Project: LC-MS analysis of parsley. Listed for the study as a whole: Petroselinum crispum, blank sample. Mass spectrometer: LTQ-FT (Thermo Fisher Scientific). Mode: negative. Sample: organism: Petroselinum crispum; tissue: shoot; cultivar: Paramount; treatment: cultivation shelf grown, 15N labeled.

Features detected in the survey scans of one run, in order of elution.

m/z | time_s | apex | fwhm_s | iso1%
748.6490 | 676 | 6.9e4 | 44 | -
560.3239 | 676 | 6.5e4 | 48 | -
614.1893 | 676 | 6.3e4 | 22 | -
518.7744 | 676 | 6.0e4 | 16 | -
976.5371 | 676 | 5.9e4 | 16 | -
690.9609 | 676 | 5.6e4 | 23 | -
1028.5078 | 676 | 5.1e4 | 11 | -
552.7722 | 676 | 5.1e4 | 27 | -
790.6414 | 676 | 4.9e4 | 12 | -
1110.4706 | 676 | 3.6e4 | 11 | -
310.8976 | 676 | 3.4e4 | 11 | -
750.9950 | 676 | 2.8e4 | 42 | -
963.5450 | 676 | 2.8e4 | 35 | -
910.6023 | 676 | 2.7e4 | 9 | -
826.6406 | 676 | 2.7e4 | 9 | -
840.1500 | 676 | 2.3e4 | 54 | -
921.2773 | 676 | 2.2e4 | 20 | -
747.8702 | 676 | 2.1e4 | 14 | -
858.5873 | 678 | 1.0e5 | 12 | -
620.7192 | 678 | 9.7e4 | 9 | -
348.8534 | 678 | 9.3e4 | 14 | -
736.6691 | 678 | 8.7e4 | 12 | -
704.6791 | 678 | 8.5e4 | 9 | -
400.8249 | 678 | 8.2e4 | 9 | -
1120.6240 | 678 | 7.3e4 | 50 | -
563.8393 | 678 | 7.1e4 | 50 | -
536.7577 | 678 | 7.0e4 | 9 | -
826.5975 | 678 | 6.2e4 | 9 | -
1127.6548 | 678 | 6.2e4 | 42 | -
654.7055 | 678 | 6.0e4 | 11 | -
860.5847 | 678 | 5.7e4 | 12 | -
738.6663 | 678 | 5.5e4 | 11 | -
910.5591 | 678 | 5.5e4 | 11 | -
520.7190 | 678 | 5.3e4 | 56 | -
264.8923 | 678 | 5.2e4 | 12 | -
570.7457 | 678 | 5.0e4 | 9 | -
552.7794 | 678 | 4.7e4 | 14 | -
690.6631 | 678 | 4.7e4 | 11 | -
874.6018 | 678 | 4.7e4 | 16 | -
316.8636 | 678 | 4.6e4 | 9 | -
1381.8825 | 678 | 4.1e4 | 35 | -
674.4885 | 678 | 4.1e4 | 50 | -
434.8130 | 678 | 4.1e4 | 12 | -
1105.5254 | 678 | 4.0e4 | 16 | -
482.1041 | 678 | 3.9e4 | 50 | -
789.6705 | 678 | 3.9e4 | 27 | -
1354.0216 | 678 | 3.9e4 | 46 | -
776.6225 | 678 | 3.8e4 | 11 | -
841.1327 | 678 | 3.7e4 | 50 | -
872.6020 | 678 | 3.6e4 | 9 | -
622.7176 | 678 | 3.5e4 | 10 | -
486.7847 | 678 | 3.4e4 | 9 | -
518.9652 | 678 | 3.2e4 | 54 | -
912.5560 | 678 | 3.0e4 | 9 | -
518.3417 | 678 | 3.0e4 | 50 | -
758.6510 | 678 | 3.0e4 | 9 | -
894.5785 | 678 | 2.6e4 | 10 | -
480.7074 | 678 | 2.6e4 | 50 | -
325.1618 | 678 | 2.4e4 | 35 | -
616.8549 | 678 | 2.1e4 | 44 | -
180.9304 | 678 | 2.1e4 | 9 | -
806.6155 | 680 | 1.0e5 | 18 | 28
774.6255 | 680 | 9.2e4 | 12 | -
942.5484 | 680 | 7.7e4 | 12 | -
788.6415 | 680 | 7.7e4 | 9 | -
820.6310 | 680 | 5.6e4 | 11 | -
706.6795 | 680 | 5.1e4 | 12 | -
944.5454 | 680 | 5.1e4 | 12 | -
690.9273 | 680 | 5.0e4 | 14 | -
1026.5101 | 680 | 4.9e4 | 12 | -
638.6932 | 680 | 4.9e4 | 16 | -
1348.9409 | 680 | 4.0e4 | 56 | -
516.9749 | 680 | 3.7e4 | 46 | -
1112.4713 | 680 | 3.6e4 | 12 | -
568.7892 | 680 | 3.5e4 | 11 | -
481.7810 | 680 | 3.3e4 | 54 | -
926.5738 | 680 | 3.3e4 | 11 | -
611.6078 | 680 | 2.8e4 | 40 | -
584.7634 | 680 | 2.8e4 | 12 | -
500.8025 | 680 | 2.4e4 | 9 | -
516.7272 | 680 | 2.4e4 | 46 | -
620.7603 | 680 | 2.3e4 | 9 | -
890.5770 | 683 | 1.0e5 | 18 | 23
1058.5006 | 683 | 7.2e4 | 20 | -
724.6519 | 683 | 6.9e4 | 16 | -
686.6956 | 683 | 5.2e4 | 18 | -
858.6297 | 683 | 3.7e4 | 20 | -
554.7322 | 683 | 3.6e4 | 13 | -
690.7065 | 683 | 3.1e4 | 14 | -
774.6678 | 683 | 3.1e4 | 19 | -
345.4833 | 683 | 2.7e4 | 37 | -
519.9661 | 683 | 2.6e4 | 44 | -
562.5160 | 683 | 2.5e4 | 40 | -
480.1724 | 683 | 2.1e4 | 72 | -
606.7464 | 683 | 2.1e4 | 9 | -
422.7987 | 683 | 2.1e4 | 33 | -
1060.4989 | 685 | 4.9e4 | 16 | -
640.6910 | 685 | 3.4e4 | 13 | -
1062.5005 | 685 | 3.3e4 | 15 | -
942.5906 | 685 | 3.0e4 | 19 | -
368.5160 | 685 | 2.7e4 | 35 | -
810.6081 | 685 | 2.6e4 | 20 | -
1124.1282 | 687 | 7.1e4 | 48 | -
700.7134 | 687 | 5.0e4 | 15 | -
1125.8889 | 687 | 4.8e4 | 39 | -
517.3469 | 687 | 3.4e4 | 44 | -
954.5952 | 687 | 2.8e4 | 15 | -
520.8448 | 687 | 2.1e4 | 29 | -
792.6192 | 689 | 1.0e5 | 11 | -
562.9562 | 689 | 9.7e4 | 56 | -
874.5820 | 689 | 9.3e4 | 13 | -
538.7373 | 689 | 9.1e4 | 15 | -
706.6594 | 689 | 8.8e4 | 15 | -
876.5801 | 689 | 8.8e4 | 17 | -
624.6960 | 689 | 8.6e4 | 13 | -
790.6208 | 689 | 8.5e4 | 15 | -
750.2117 | 689 | 8.4e4 | 46 | -
708.6571 | 689 | 8.2e4 | 13 | -
747.0932 | 689 | 7.3e4 | 46 | -
960.5421 | 689 | 6.5e4 | 13 | -
614.1810 | 689 | 6.2e4 | 15 | -
690.9516 | 689 | 5.7e4 | 17 | -
370.8146 | 689 | 5.0e4 | 13 | -
454.7761 | 689 | 4.8e4 | 15 | -
1044.5028 | 689 | 4.5e4 | 11 | -
868.6372 | 689 | 4.5e4 | 17 | -
878.5782 | 689 | 3.7e4 | 15 | -
794.6156 | 689 | 3.3e4 | 17 | -
479.8517 | 689 | 3.2e4 | 50 | -
1012.5522 | 689 | 3.0e4 | 11 | -
1036.5609 | 689 | 2.6e4 | 11 | -
1038.5597 | 689 | 2.4e4 | 13 | -
926.5969 | 689 | 2.4e4 | 15 | -
622.6982 | 691 | 1.1e5 | 15 | -
614.7456 | 691 | 8.6e4 | 54 | -
540.7349 | 691 | 8.6e4 | 11 | -
958.5446 | 691 | 7.5e4 | 13 | -
967.4343 | 691 | 7.4e4 | 42 | -
519.2150 | 691 | 6.8e4 | 48 | 49
616.7532 | 691 | 4.7e4 | 19 | -
560.7610 | 691 | 4.3e4 | 46 | -
456.7732 | 691 | 4.3e4 | 13 | -
480.4932 | 691 | 4.3e4 | 56 | -
789.6556 | 691 | 4.3e4 | 24 | -
1020.5851 | 691 | 4.0e4 | 11 | -
1343.8995 | 691 | 4.0e4 | 46 | -
481.1362 | 691 | 3.9e4 | 52 | -
626.6941 | 691 | 3.9e4 | 9 | -
1042.5063 | 691 | 3.9e4 | 11 | -
839.1687 | 691 | 3.8e4 | 44 | -
286.8530 | 691 | 3.8e4 | 15 | -
962.5396 | 691 | 3.4e4 | 11 | -
368.5108 | 691 | 3.2e4 | 17 | -
751.7805 | 691 | 3.1e4 | 42 | -
348.8958 | 691 | 3.0e4 | 15 | -
1130.4642 | 691 | 3.0e4 | 9 | -
760.6699 | 691 | 3.0e4 | 11 | -
1128.4659 | 691 | 2.9e4 | 13 | -
345.4795 | 691 | 2.8e4 | 31 | -
561.6372 | 691 | 2.7e4 | 44 | -
702.7119 | 691 | 2.6e4 | 13 | -
325.1569 | 691 | 2.5e4 | 19 | -
425.2072 | 691 | 2.3e4 | 40 | -
448.2609 | 691 | 2.3e4 | 48 | -
962.2551 | 693 | 1.1e5 | 46 | -
964.8378 | 693 | 1.1e5 | 44 | -
517.7195 | 693 | 1.1e5 | 50 | -
552.7627 | 693 | 9.0e4 | 17 | -
561.1986 | 693 | 8.2e4 | 48 | -
1136.4976 | 693 | 8.1e4 | 13 | -
758.7118 | 693 | 7.9e4 | 8 | -
673.2254 | 693 | 7.7e4 | 48 | -
959.6863 | 693 | 7.6e4 | 54 | -
600.7799 | 693 | 7.5e4 | 15 | -
684.7403 | 693 | 7.5e4 | 17 | -
612.6502 | 693 | 7.1e4 | 48 | -
516.8184 | 693 | 7.1e4 | 15 | -
852.6638 | 693 | 7.0e4 | 17 | -
936.6254 | 693 | 6.8e4 | 15 | -
675.7565 | 693 | 6.5e4 | 40 | -
843.6296 | 693 | 6.4e4 | 8 | -
212.9205 | 693 | 6.2e4 | 19 | -
677.0293 | 693 | 5.9e4 | 44 | -
562.0761 | 693 | 5.3e4 | 52 | -
614.1669 | 693 | 5.2e4 | 13 | -
784.6755 | 693 | 5.0e4 | 13 | -
770.6992 | 693 | 4.8e4 | 15 | -
483.0758 | 693 | 4.6e4 | 50 | -
938.6231 | 693 | 4.6e4 | 13 | -
520.4679 | 693 | 4.4e4 | 46 | 63
846.0817 | 693 | 4.4e4 | 52 | 77
518.8403 | 693 | 4.0e4 | 46 | -
602.7775 | 693 | 4.0e4 | 17 | -
422.8666 | 693 | 4.0e4 | 8 | -
842.6322 | 693 | 4.0e4 | 13 | -
532.7922 | 693 | 4.0e4 | 19 | -
966.1342 | 693 | 3.9e4 | 50 | -
520.3424 | 693 | 3.9e4 | 48 | -
870.6350 | 693 | 3.7e4 | 11 | -
432.8572 | 693 | 3.5e4 | 19 | -
